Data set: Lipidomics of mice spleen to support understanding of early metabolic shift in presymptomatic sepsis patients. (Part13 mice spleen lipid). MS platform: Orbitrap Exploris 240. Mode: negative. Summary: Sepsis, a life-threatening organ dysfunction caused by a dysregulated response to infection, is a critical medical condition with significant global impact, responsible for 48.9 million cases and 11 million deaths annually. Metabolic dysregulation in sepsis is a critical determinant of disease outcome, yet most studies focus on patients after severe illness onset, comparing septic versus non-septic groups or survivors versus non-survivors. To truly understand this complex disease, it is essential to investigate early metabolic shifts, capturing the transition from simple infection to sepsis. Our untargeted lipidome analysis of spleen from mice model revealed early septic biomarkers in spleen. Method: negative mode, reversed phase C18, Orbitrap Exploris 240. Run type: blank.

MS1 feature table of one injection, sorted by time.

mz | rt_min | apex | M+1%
583.118 | 20.18 | 3.0e4 | -
372.903 | 20.18 | 2.8e4 | -
383.189 | 20.20 | 4.6e4 | -
659.825 | 20.20 | 3.6e4 | -
227.493 | 20.20 | 2.9e4 | -
611.862 | 20.20 | 2.6e4 | -
239.067 | 20.20 | 2.4e4 | -
656.813 | 20.21 | 2.8e4 | -
651.878 | 20.21 | 2.4e4 | -
856.765 | 20.22 | 3.4e4 | -
664.826 | 20.22 | 3.4e4 | -
589.901 | 20.22 | 3.4e4 | -
349.912 | 20.22 | 3.0e4 | -
694.786 | 20.22 | 2.8e4 | -
240.059 | 20.22 | 2.4e4 | -
597.856 | 20.23 | 4.1e4 | -
825.823 | 20.23 | 3.7e4 | -
518.824 | 20.23 | 2.7e4 | -
309.895 | 20.23 | 2.7e4 | -
535.289 | 20.23 | 2.4e4 | -
690.865 | 20.23 | 2.3e4 | -
232.932 | 20.23 | 2.3e4 | -
449.855 | 20.24 | 4.0e4 | -
340.899 | 20.24 | 2.8e4 | -
364.939 | 20.24 | 2.4e4 | -
475.886 | 20.25 | 3.5e4 | -
274.982 | 20.25 | 2.8e4 | -
555.215 | 20.25 | 2.5e4 | -
697.816 | 20.25 | 2.4e4 | -
530.867 | 20.26 | 4.2e4 | -
258.916 | 20.26 | 3.9e4 | -
475.174 | 20.27 | 4.7e4 | -
418.915 | 20.27 | 3.7e4 | -
536.153 | 20.27 | 2.3e4 | -
597.134 | 20.28 | 4.2e4 | -
584.815 | 20.28 | 3.7e4 | -
574.177 | 20.28 | 3.7e4 | -
308.907 | 20.28 | 2.7e4 | -
295.954 | 20.28 | 2.6e4 | -
554.891 | 20.28 | 2.6e4 | -
203.941 | 20.28 | 2.3e4 | -
611.832 | 20.29 | 3.9e4 | -
307.935 | 20.29 | 2.8e4 | -
694.785 | 20.29 | 2.8e4 | -
758.852 | 20.29 | 2.4e4 | -
654.798 | 20.31 | 3.3e4 | -
410.162 | 20.31 | 3.2e4 | -
433.128 | 20.31 | 3.1e4 | -
665.121 | 20.31 | 2.6e4 | -
702.877 | 20.32 | 4.8e4 | -
462.879 | 20.32 | 4.4e4 | -
841.797 | 20.32 | 3.3e4 | -
254.101 | 20.32 | 2.9e4 | -
628.795 | 20.32 | 2.9e4 | -
725.877 | 20.32 | 2.7e4 | -
581.527 | 20.32 | 2.7e4 | -
945.824 | 20.32 | 2.5e4 | -
501.859 | 20.32 | 2.3e4 | -
305.216 | 20.34 | 4.5e4 | -
844.800 | 20.34 | 3.8e4 | -
893.812 | 20.34 | 3.7e4 | -
583.118 | 20.34 | 3.0e4 | -
556.210 | 20.34 | 2.8e4 | -
460.865 | 20.34 | 2.6e4 | -
935.795 | 20.35 | 3.7e4 | -
629.828 | 20.35 | 3.4e4 | -
383.865 | 20.35 | 2.8e4 | -
296.951 | 20.35 | 2.6e4 | -
281.950 | 20.36 | 5.4e4 | -
734.828 | 20.36 | 3.7e4 | -
795.801 | 20.36 | 3.5e4 | -
665.843 | 20.36 | 3.4e4 | -
410.956 | 20.36 | 3.3e4 | -
417.899 | 20.36 | 3.2e4 | -
677.544 | 20.36 | 2.7e4 | -
431.856 | 20.36 | 2.5e4 | -
583.892 | 20.36 | 2.3e4 | -
230.900 | 20.37 | 5.6e4 | -
558.811 | 20.37 | 3.0e4 | -
587.826 | 20.38 | 3.2e4 | -
475.858 | 20.38 | 3.1e4 | -
657.889 | 20.38 | 3.1e4 | -
646.243 | 20.38 | 2.7e4 | -
718.799 | 20.38 | 2.6e4 | -
508.877 | 20.39 | 3.6e4 | -
688.796 | 20.39 | 3.0e4 | -
496.103 | 20.39 | 3.0e4 | -
331.979 | 20.39 | 2.8e4 | -
359.973 | 20.39 | 2.7e4 | -
293.885 | 20.39 | 2.7e4 | -
555.216 | 20.39 | 2.5e4 | -
594.123 | 20.39 | 2.5e4 | -
666.060 | 20.39 | 2.3e4 | -
521.854 | 20.40 | 2.4e4 | -
529.147 | 20.42 | 4.7e4 | -
840.790 | 20.42 | 3.9e4 | -
344.135 | 20.42 | 3.4e4 | -
443.897 | 20.42 | 2.8e4 | -
620.844 | 20.42 | 2.6e4 | -
227.967 | 20.42 | 2.5e4 | -
735.843 | 20.43 | 3.3e4 | -
774.799 | 20.43 | 3.2e4 | -
227.931 | 20.43 | 3.0e4 | -
516.827 | 20.44 | 3.8e4 | -
655.815 | 20.44 | 3.4e4 | -
692.848 | 20.44 | 3.2e4 | -
657.829 | 20.44 | 3.1e4 | -
842.788 | 20.44 | 2.3e4 | -
437.892 | 20.45 | 3.1e4 | -
730.179 | 20.45 | 2.8e4 | -
250.982 | 20.45 | 2.6e4 | -
206.994 | 20.46 | 4.7e4 | -
725.815 | 20.46 | 3.6e4 | -
308.907 | 20.46 | 3.4e4 | -
394.175 | 20.46 | 2.9e4 | -
436.895 | 20.46 | 2.7e4 | -
581.527 | 20.46 | 2.6e4 | -
368.907 | 20.47 | 4.1e4 | -
561.840 | 20.47 | 3.9e4 | -
694.785 | 20.47 | 3.8e4 | -
944.810 | 20.47 | 3.4e4 | -
370.886 | 20.47 | 3.3e4 | -
488.886 | 20.47 | 3.2e4 | -
744.139 | 20.47 | 2.9e4 | -
209.155 | 20.47 | 2.4e4 | -
680.837 | 20.48 | 3.3e4 | -
775.833 | 20.48 | 3.1e4 | -
770.864 | 20.48 | 3.1e4 | -
466.161 | 20.48 | 2.6e4 | -
796.815 | 20.48 | 2.5e4 | -
478.944 | 20.48 | 2.3e4 | -
732.816 | 20.49 | 4.0e4 | -
252.927 | 20.49 | 3.8e4 | -
252.916 | 20.49 | 2.6e4 | -
227.491 | 20.49 | 2.5e4 | -
728.827 | 20.50 | 3.8e4 | -
583.118 | 20.50 | 3.1e4 | -
558.811 | 20.50 | 3.1e4 | -
857.777 | 20.50 | 3.0e4 | -
233.931 | 20.51 | 4.0e4 | -
513.169 | 20.51 | 3.3e4 | -
592.854 | 20.51 | 2.8e4 | -
817.793 | 20.51 | 2.8e4 | -
506.861 | 20.51 | 2.4e4 | -
915.799 | 20.51 | 2.3e4 | -
606.195 | 20.51 | 2.3e4 | -
667.857 | 20.52 | 4.3e4 | -
475.175 | 20.52 | 3.4e4 | -
622.878 | 20.52 | 3.4e4 | -
556.212 | 20.52 | 3.0e4 | -
666.059 | 20.52 | 2.8e4 | -
369.127 | 20.52 | 2.6e4 | -
460.865 | 20.52 | 2.6e4 | -
924.754 | 20.52 | 2.5e4 | -
569.846 | 20.53 | 4.0e4 | -
351.941 | 20.53 | 3.4e4 | -
310.905 | 20.53 | 3.0e4 | -
802.815 | 20.53 | 2.7e4 | -
589.841 | 20.53 | 2.6e4 | -
359.875 | 20.55 | 3.5e4 | -
870.804 | 20.55 | 2.5e4 | -
852.815 | 20.55 | 2.4e4 | -
396.146 | 20.56 | 3.6e4 | -
528.852 | 20.56 | 3.0e4 | -
773.810 | 20.56 | 2.9e4 | -
908.777 | 20.56 | 2.9e4 | -
583.891 | 20.56 | 2.8e4 | -
274.982 | 20.56 | 2.7e4 | -
554.213 | 20.57 | 5.6e4 | -
788.778 | 20.57 | 4.1e4 | -
554.890 | 20.57 | 3.3e4 | -
654.799 | 20.57 | 3.0e4 | -
780.827 | 20.57 | 2.8e4 | -
516.826 | 20.57 | 2.7e4 | -
337.205 | 20.57 | 2.6e4 | -
631.823 | 20.57 | 2.4e4 | -
837.784 | 20.58 | 3.8e4 | -
390.880 | 20.58 | 3.5e4 | -
844.801 | 20.58 | 2.9e4 | -
341.913 | 20.58 | 2.3e4 | -
604.196 | 20.59 | 2.9e4 | -
576.865 | 20.59 | 2.6e4 | -
905.775 | 20.59 | 2.5e4 | -
521.855 | 20.59 | 2.5e4 | -
431.929 | 20.59 | 2.4e4 | -
317.965 | 20.60 | 3.1e4 | -
653.817 | 20.61 | 4.5e4 | -
556.874 | 20.61 | 4.0e4 | -
626.798 | 20.61 | 3.8e4 | -
664.826 | 20.61 | 3.3e4 | -
223.886 | 20.61 | 2.7e4 | -
791.790 | 20.61 | 2.6e4 | -
628.795 | 20.61 | 2.4e4 | -
216.937 | 20.62 | 4.4e4 | -
893.811 | 20.62 | 3.7e4 | -
315.965 | 20.62 | 3.5e4 | -
712.839 | 20.62 | 3.2e4 | -
620.810 | 20.62 | 3.0e4 | -
912.788 | 20.62 | 2.5e4 | -
651.878 | 20.62 | 2.4e4 | -
